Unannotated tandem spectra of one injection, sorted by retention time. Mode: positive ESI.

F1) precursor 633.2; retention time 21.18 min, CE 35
191.1 (4), 209.2 (100), 256.9 (6), 281.3 (5), 283.1 (3), 286.1 (3), 346.2 (7), 349.4 (5), 379.6 (4), 422.2 (4), 423.2 (5), 437.2 (5), 438.1 (10), 440.4 (5), 457.3 (6), 469.5 (4), 482.4 (5), 504.2 (5), 506.2 (8), 513.7 (8), 518.1 (6), 533.2 (8), 538.2 (7), 544.0 (8), 545.4 (8), 551.8 (4), 567.4 (23), 570.8 (6), 587.5 (6), 591.1 (19), 612.1 (3), 614.0 (4), 615.3 (14), 617.4 (3)

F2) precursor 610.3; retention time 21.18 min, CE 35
174.1 (3), 195.1 (17), 224.2 (3), 236.2 (9), 365.2 (12), 366.2 (5), 368.2 (12), 397.2 (96), 398.3 (24), 434.2 (3), 436.0 (13), 448.2 (100), 449.3 (22), 577.2 (23), 578.2 (9), 591.2 (3), 592.2 (4)

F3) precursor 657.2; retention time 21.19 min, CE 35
237.1 (4), 318.1 (8), 333.1 (100), 477.3 (4), 481.1 (7), 494.6 (3), 536.2 (5), 587.7 (4), 639.3 (7)

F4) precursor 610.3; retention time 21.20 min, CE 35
195.1 (19), 224.2 (3), 236.2 (9), 348.2 (3), 365.2 (13), 366.3 (5), 368.2 (11), 397.2 (100), 398.2 (27), 434.3 (3), 436.0 (13), 437.1 (3), 448.1 (99), 449.2 (24), 577.2 (23), 578.3 (10), 592.3 (4)

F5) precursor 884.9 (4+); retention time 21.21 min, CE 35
820.2 (27), 849.8 (81), 852.4 (31), 854.3 (30), 865.7 (48), 1042.5 (25), 1055.5 (29), 1062.8 (28), 1072.0 (37), 1075.3 (25), 1077.8 (25), 1081.6 (26), 1083.1 (25), 1086.6 (26), 1087.8 (47), 1091.4 (26), 1093.1 (34), 1097.7 (26), 1098.7 (32), 1109.0 (27), 1112.0 (33), 1118.2 (30), 1119.2 (28), 1120.8 (36), 1121.7 (25), 1127.0 (38), 1130.1 (61), 1131.0 (100), 1135.5 (97), 1136.4 (25), 1137.3 (30), 1140.4 (24), 1141.3 (59), 1142.0 (30), 1146.7 (28), 1147.7 (31)

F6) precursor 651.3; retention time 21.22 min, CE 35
191.1 (12), 212.2 (5), 239.3 (16), 265.2 (5), 279.7 (7), 333.5 (12), 339.2 (8), 353.1 (25), 354.0 (5), 383.2 (3), 399.5 (15), 409.2 (25), 440.0 (9), 450.2 (6), 457.2 (100), 467.9 (6), 475.3 (21), 503.0 (8), 513.2 (5), 518.9 (28), 529.1 (7), 537.3 (11), 538.4 (6), 541.1 (8), 575.1 (16), 591.2 (7), 601.4 (5), 605.4 (4), 615.2 (16), 619.2 (39), 624.5 (9), 633.1 (49)

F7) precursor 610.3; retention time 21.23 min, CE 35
195.1 (16), 236.1 (8), 365.2 (14), 366.1 (5), 368.2 (11), 397.2 (100), 398.2 (27), 436.1 (12), 437.1 (4), 448.2 (93), 449.1 (24), 577.2 (21), 578.2 (9), 592.3 (3)

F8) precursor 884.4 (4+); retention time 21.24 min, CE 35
824.4 (22), 839.6 (27), 844.1 (22), 849.2 (26), 856.5 (22), 863.3 (18), 868.9 (34), 1027.9 (17), 1044.2 (29), 1059.6 (30), 1060.7 (19), 1065.0 (19), 1071.4 (38), 1075.5 (19), 1082.2 (30), 1085.8 (18), 1086.7 (28), 1091.1 (41), 1093.1 (38), 1097.7 (26), 1099.5 (20), 1103.7 (18), 1107.6 (17), 1108.5 (20), 1109.5 (18), 1115.0 (33), 1118.8 (26), 1121.5 (20), 1126.8 (30), 1127.8 (33), 1129.8 (27), 1130.8 (100), 1136.2 (35), 1137.1 (26), 1141.2 (43), 1146.7 (68)

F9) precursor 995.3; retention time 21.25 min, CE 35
317.8 (14), 333.1 (46), 338.9 (62), 375.3 (62), 383.0 (25), 476.0 (10), 477.1 (21), 501.2 (15), 549.1 (5), 575.2 (21), 587.4 (10), 670.0 (8), 671.3 (12), 795.6 (6), 820.5 (9), 853.4 (21), 864.5 (16), 867.2 (62), 919.1 (15), 919.8 (25), 927.9 (47), 930.0 (15), 937.3 (67), 951.4 (12), 959.9 (18), 963.0 (26), 963.7 (20), 966.5 (12), 971.8 (35), 976.3 (100), 977.3 (32)

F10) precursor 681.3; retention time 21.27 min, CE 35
307.1 (19), 356.3 (16), 371.8 (14), 374.3 (22), 397.4 (14), 413.6 (26), 433.0 (24), 459.1 (28), 477.2 (21), 493.5 (16), 494.8 (52), 512.6 (16), 522.5 (20), 531.7 (66), 543.4 (25), 544.3 (13), 548.1 (24), 549.4 (19), 560.4 (42), 565.1 (17), 568.8 (44), 602.1 (37), 607.9 (26), 611.9 (19), 613.2 (33), 619.6 (48), 625.6 (41), 628.4 (86), 629.1 (18), 635.5 (27), 642.7 (14), 645.2 (27), 656.3 (22), 658.0 (100), 659.6 (76), 664.3 (18)

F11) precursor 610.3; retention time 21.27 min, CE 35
174.2 (4), 195.1 (18), 236.2 (8), 365.2 (14), 366.3 (5), 368.0 (11), 397.2 (99), 398.3 (23), 436.2 (11), 448.2 (100), 449.1 (25), 577.2 (24), 578.3 (9)

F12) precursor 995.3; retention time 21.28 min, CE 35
326.6 (37), 333.2 (84), 392.3 (37), 504.2 (72), 553.0 (17), 607.5 (15), 634.0 (34), 643.0 (23), 645.5 (25), 652.6 (13), 657.3 (12), 670.1 (30), 711.3 (14), 738.2 (15), 744.3 (30), 814.5 (15), 832.6 (11), 847.9 (26), 852.5 (37), 880.1 (12), 901.0 (42), 939.4 (42), 943.9 (100), 947.0 (21), 951.8 (13), 953.1 (18), 957.9 (23), 959.5 (8), 967.7 (10), 977.2 (34)

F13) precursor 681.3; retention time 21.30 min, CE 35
220.1 (11), 316.2 (17), 337.4 (9), 407.3 (10), 449.3 (15), 475.6 (29), 495.4 (38), 500.2 (9), 510.2 (29), 514.2 (23), 523.8 (13), 529.3 (14), 532.2 (15), 535.2 (27), 543.3 (12), 545.2 (41), 555.1 (9), 559.6 (21), 565.2 (26), 581.2 (16), 593.9 (27), 607.7 (30), 609.2 (10), 619.1 (50), 620.0 (29), 621.1 (31), 622.7 (41), 625.1 (18), 630.9 (29), 636.1 (9), 641.1 (59), 642.1 (26), 655.3 (41), 662.4 (100), 663.4 (47), 667.0 (42)

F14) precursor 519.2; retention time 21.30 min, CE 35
151.2 (11), 167.3 (11), 204.3 (10), 209.0 (9), 233.3 (6), 251.1 (20), 269.3 (8), 285.3 (9), 289.0 (4), 301.3 (25), 307.1 (7), 322.2 (7), 325.5 (26), 343.2 (100), 344.2 (13), 415.2 (4), 419.1 (7), 426.7 (30), 430.2 (7), 439.1 (4), 453.4 (41), 463.0 (5), 465.0 (11), 471.2 (5), 483.1 (46), 486.9 (9), 500.9 (100), 506.9 (11)

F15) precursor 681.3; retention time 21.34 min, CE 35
226.3 (20), 305.0 (32), 372.3 (58), 404.5 (20), 414.3 (32), 433.4 (49), 434.9 (42), 436.1 (12), 437.3 (19), 449.3 (69), 451.7 (17), 467.8 (17), 481.4 (27), 513.4 (23), 551.3 (100), 567.5 (24), 568.1 (20), 573.8 (13), 582.2 (15), 598.4 (36), 607.9 (32), 609.1 (38), 619.5 (30), 621.1 (25), 623.6 (29), 634.9 (19), 637.4 (23), 645.6 (54), 647.6 (59), 649.1 (43), 656.8 (15), 659.5 (51), 660.3 (28), 663.2 (48), 665.2 (80), 677.0 (13)

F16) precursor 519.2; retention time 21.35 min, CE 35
215.5 (11), 255.3 (7), 271.0 (30), 293.6 (18), 325.2 (14), 343.0 (100), 369.2 (6), 416.9 (8), 427.4 (29), 431.2 (10), 459.1 (8), 492.2 (9), 496.8 (32), 501.0 (72), 502.7 (25)

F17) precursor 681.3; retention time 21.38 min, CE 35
237.2 (27), 239.7 (11), 329.0 (26), 343.2 (6), 379.2 (18), 417.2 (32), 433.4 (38), 479.2 (40), 480.1 (30), 516.3 (13), 539.3 (10), 583.4 (26), 590.0 (15), 609.8 (50), 650.8 (18), 653.0 (23), 659.0 (100), 663.0 (59)

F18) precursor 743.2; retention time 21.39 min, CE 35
318.0 (16), 333.1 (100), 375.1 (6), 477.1 (7), 495.0 (6), 725.0 (6)

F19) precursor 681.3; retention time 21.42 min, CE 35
226.2 (7), 256.2 (10), 294.4 (17), 301.0 (18), 348.4 (35), 354.5 (8), 380.2 (22), 391.3 (18), 400.3 (7), 402.0 (22), 413.4 (26), 433.3 (18), 449.0 (21), 456.1 (12), 476.1 (26), 507.1 (9), 509.4 (20), 524.3 (32), 549.4 (64), 559.0 (34), 567.2 (34), 609.9 (16), 612.3 (58), 628.1 (43), 645.3 (51), 657.3 (61), 658.9 (29), 660.6 (29), 666.7 (100)

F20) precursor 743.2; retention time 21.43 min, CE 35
318.1 (16), 333.1 (100), 375.2 (6), 477.2 (4), 495.0 (6), 607.2 (4), 725.0 (5)

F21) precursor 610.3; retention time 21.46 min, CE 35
174.2 (3), 195.1 (18), 236.2 (9), 336.2 (3), 365.3 (13), 366.2 (4), 368.2 (12), 369.2 (3), 397.2 (97), 398.2 (24), 434.2 (3), 436.2 (12), 437.2 (4), 448.2 (100), 449.3 (25), 577.2 (22), 578.3 (8)

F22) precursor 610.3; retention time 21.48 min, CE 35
174.2 (3), 192.2 (3), 195.1 (18), 236.1 (10), 365.2 (13), 366.2 (5), 368.2 (11), 397.2 (100), 398.2 (23), 434.2 (4), 436.1 (12), 448.2 (97), 449.2 (24), 577.2 (24), 578.2 (8)

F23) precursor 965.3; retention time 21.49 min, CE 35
318.1 (29), 333.1 (100), 339.1 (38), 371.2 (11), 372.3 (14), 375.2 (19), 447.2 (12), 465.0 (25), 477.5 (13), 495.2 (14), 500.4 (15), 552.1 (11), 596.5 (14), 620.4 (13), 627.1 (42), 641.0 (31), 642.1 (20), 651.1 (23), 680.7 (17), 728.6 (38), 747.9 (33), 772.4 (20), 788.9 (18), 802.3 (12), 820.9 (88), 821.5 (23), 833.0 (12), 852.6 (13), 876.3 (28), 896.2 (38), 915.9 (24), 932.0 (11), 938.2 (20), 942.4 (13), 946.2 (13), 946.9 (20)

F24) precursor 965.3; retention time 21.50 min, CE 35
300.9 (11), 318.2 (100), 321.2 (18), 330.4 (18), 332.3 (22), 333.2 (98), 339.1 (46), 345.3 (52), 360.2 (12), 375.2 (97), 465.0 (55), 501.0 (25), 514.5 (12), 626.9 (38), 652.9 (14), 669.5 (10), 670.9 (17), 699.3 (11), 768.4 (13), 771.5 (27), 784.1 (19), 785.0 (14), 801.6 (15), 808.5 (19), 820.6 (13), 832.8 (22), 853.8 (31), 855.8 (27), 862.0 (16), 884.4 (22), 889.9 (30), 906.0 (21), 916.4 (26), 932.3 (16), 942.0 (16), 947.0 (29)

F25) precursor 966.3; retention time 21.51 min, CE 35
291.3 (14), 315.1 (17), 326.5 (10), 333.1 (21), 334.0 (12), 338.9 (16), 340.0 (46), 375.3 (26), 465.3 (19), 514.1 (16), 650.5 (25), 660.3 (15), 672.5 (34), 685.3 (20), 708.4 (34), 722.2 (11), 752.4 (12), 755.3 (25), 756.3 (14), 773.9 (25), 776.7 (31), 789.9 (38), 804.1 (56), 832.9 (8), 852.6 (44), 871.5 (16), 923.9 (37), 930.4 (16), 934.3 (19), 948.0 (100)

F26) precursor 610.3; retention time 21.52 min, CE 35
174.2 (3), 195.1 (16), 236.1 (10), 365.2 (14), 366.3 (5), 368.2 (10), 397.2 (97), 398.3 (24), 434.1 (3), 436.2 (14), 448.2 (100), 449.3 (22), 577.2 (24), 578.2 (9)

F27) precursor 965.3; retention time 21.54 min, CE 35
318.1 (39), 321.2 (9), 331.1 (46), 331.9 (23), 333.1 (100), 339.1 (71), 345.1 (15), 369.2 (5), 375.0 (57), 377.1 (13), 404.7 (7), 465.2 (78), 495.2 (8), 613.2 (9), 627.0 (23), 708.5 (6), 712.4 (6), 714.7 (7), 767.5 (11), 787.6 (11), 801.5 (9), 811.9 (6), 832.5 (10), 833.2 (7), 835.7 (6), 856.8 (11), 871.0 (7), 882.7 (5), 887.0 (11), 896.4 (6), 897.1 (10), 915.3 (7), 922.1 (20), 933.2 (8), 936.1 (15), 944.2 (12)

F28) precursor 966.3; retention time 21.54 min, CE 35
290.2 (13), 317.1 (9), 332.3 (24), 333.1 (64), 334.2 (21), 339.1 (33), 340.2 (19), 342.1 (16), 375.1 (17), 376.1 (18), 447.0 (13), 456.1 (12), 465.0 (100), 466.2 (29), 478.1 (14), 495.1 (9), 521.3 (28), 582.1 (9), 592.3 (9), 627.8 (19), 696.3 (14), 730.1 (11), 749.6 (13), 786.3 (16), 792.5 (15), 817.4 (38), 847.4 (23), 851.3 (17), 852.4 (11), 870.2 (10), 884.3 (12), 886.3 (9), 888.5 (9), 933.4 (14), 939.5 (22), 948.5 (16)

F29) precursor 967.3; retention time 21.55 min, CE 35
322.2 (18), 323.2 (28), 335.0 (78), 376.2 (36), 449.4 (43), 456.5 (43), 499.3 (37), 537.3 (44), 621.6 (32), 673.5 (11), 718.3 (14), 740.4 (30), 743.5 (22), 804.9 (19), 833.8 (17), 861.1 (18), 899.5 (12), 900.9 (100), 935.3 (21), 948.4 (45), 949.1 (22)

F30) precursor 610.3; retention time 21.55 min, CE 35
174.2 (3), 195.1 (16), 224.2 (3), 236.2 (8), 365.2 (15), 366.2 (5), 368.2 (11), 397.2 (99), 398.2 (22), 436.1 (11), 448.2 (100), 449.3 (24), 577.2 (24), 578.2 (9), 592.2 (4)

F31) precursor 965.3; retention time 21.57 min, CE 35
287.3 (4), 289.1 (5), 291.4 (4), 297.0 (8), 318.1 (6), 330.0 (7), 331.1 (9), 332.2 (17), 333.1 (80), 339.0 (69), 345.1 (9), 359.7 (4), 375.1 (44), 382.4 (6), 398.2 (5), 447.4 (4), 451.2 (4), 465.2 (100), 485.1 (4), 537.0 (6), 562.2 (7), 626.7 (36), 653.0 (7), 713.0 (5), 786.2 (8), 797.3 (6), 803.2 (12), 832.8 (12), 848.4 (10), 928.3 (7), 943.8 (10)

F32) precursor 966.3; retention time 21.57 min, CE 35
317.2 (15), 318.1 (100), 319.3 (36), 331.1 (21), 332.1 (26), 333.2 (39), 334.0 (56), 336.4 (15), 339.0 (80), 345.0 (19), 346.2 (16), 376.1 (27), 421.5 (19), 429.1 (25), 431.0 (14), 465.1 (78), 466.2 (57), 602.5 (21), 627.7 (24), 628.3 (15), 648.6 (18), 740.5 (14), 788.4 (15), 789.7 (16), 792.7 (21), 804.3 (30), 838.5 (13), 880.4 (32), 888.7 (76), 896.1 (85), 902.7 (33), 914.4 (13), 916.2 (21), 917.7 (20), 925.0 (24), 948.1 (84)

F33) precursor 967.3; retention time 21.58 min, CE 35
333.0 (42), 337.2 (21), 341.0 (45), 415.4 (45), 465.2 (43), 467.2 (40), 621.5 (40), 628.9 (18), 691.4 (13), 750.7 (28), 809.3 (55), 818.1 (23), 822.5 (16), 827.2 (32), 852.9 (100), 853.5 (21), 857.1 (72), 923.3 (17), 928.0 (44)

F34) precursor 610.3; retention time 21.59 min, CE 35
174.1 (4), 195.1 (17), 236.2 (8), 365.3 (15), 366.3 (5), 368.2 (11), 397.3 (90), 398.2 (28), 436.1 (12), 448.2 (100), 449.3 (25), 577.2 (22), 578.2 (7)

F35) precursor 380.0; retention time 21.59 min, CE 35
310.0 (7), 311.2 (39), 312.0 (100)

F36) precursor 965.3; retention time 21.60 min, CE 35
303.4 (6), 318.1 (18), 332.0 (7), 333.1 (100), 339.1 (42), 344.8 (14), 375.1 (35), 409.1 (5), 429.1 (6), 447.2 (5), 465.1 (62), 495.2 (21), 537.1 (18), 551.4 (5), 576.0 (8), 627.1 (16), 729.1 (11), 738.3 (6), 771.4 (6), 792.2 (8), 815.0 (7), 832.2 (10), 834.9 (9), 855.8 (7), 871.2 (8), 876.9 (18), 895.0 (10), 904.5 (10), 905.2 (14), 909.9 (22), 915.2 (6), 938.1 (8), 939.8 (39), 943.0 (15), 943.8 (9), 947.0 (58)

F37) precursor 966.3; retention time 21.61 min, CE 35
318.3 (17), 332.9 (14), 340.1 (68), 376.0 (20), 403.9 (19), 418.1 (14), 428.8 (10), 486.9 (7), 514.4 (21), 539.9 (18), 589.1 (15), 592.3 (25), 622.3 (17), 627.9 (17), 697.3 (18), 774.2 (14), 781.7 (46), 832.4 (6), 834.1 (32), 851.4 (25), 914.1 (14), 947.2 (100), 950.5 (12), 952.1 (16)

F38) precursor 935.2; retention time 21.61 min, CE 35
292.2 (12), 309.1 (51), 317.2 (8), 317.9 (27), 323.3 (13), 330.1 (35), 331.0 (13), 333.0 (52), 344.9 (25), 375.0 (89), 384.9 (7), 421.2 (11), 437.3 (11), 440.6 (16), 446.3 (10), 456.2 (10), 459.1 (25), 465.1 (51), 492.3 (10), 567.4 (8), 602.7 (18), 626.7 (26), 640.9 (100), 655.2 (15), 754.4 (8), 760.5 (15), 802.2 (11), 855.6 (8), 868.3 (8), 900.1 (83), 903.2 (32), 915.1 (23), 916.5 (32), 917.4 (18)

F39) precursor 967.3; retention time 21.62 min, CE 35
303.3 (55), 321.3 (14), 333.0 (9), 416.2 (12), 586.7 (59), 629.1 (41), 639.0 (17), 643.7 (14), 688.4 (27), 802.7 (20), 805.2 (35), 834.3 (14), 841.8 (14), 853.4 (68), 880.9 (14), 885.2 (30), 932.5 (28), 935.1 (100)

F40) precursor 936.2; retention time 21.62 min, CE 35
309.1 (36), 345.9 (34), 375.1 (100), 395.2 (59), 447.2 (50), 451.8 (79), 465.2 (83), 466.2 (76), 484.4 (12), 524.4 (38), 537.2 (13), 565.0 (13), 611.3 (51), 627.3 (11), 635.1 (37), 641.9 (17), 686.9 (28), 707.0 (24), 802.5 (27), 803.7 (65), 815.1 (13), 868.9 (18), 894.4 (31), 904.2 (28), 908.3 (39), 913.8 (37), 917.5 (28), 918.1 (38)

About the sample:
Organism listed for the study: Spinacia oleracea
Instrument: LTQ-FT (Thermo Fisher Scientific)
Run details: treatment: no film; tissue: leaf; organism: Spinacia oleracea; cultivar: Nihon
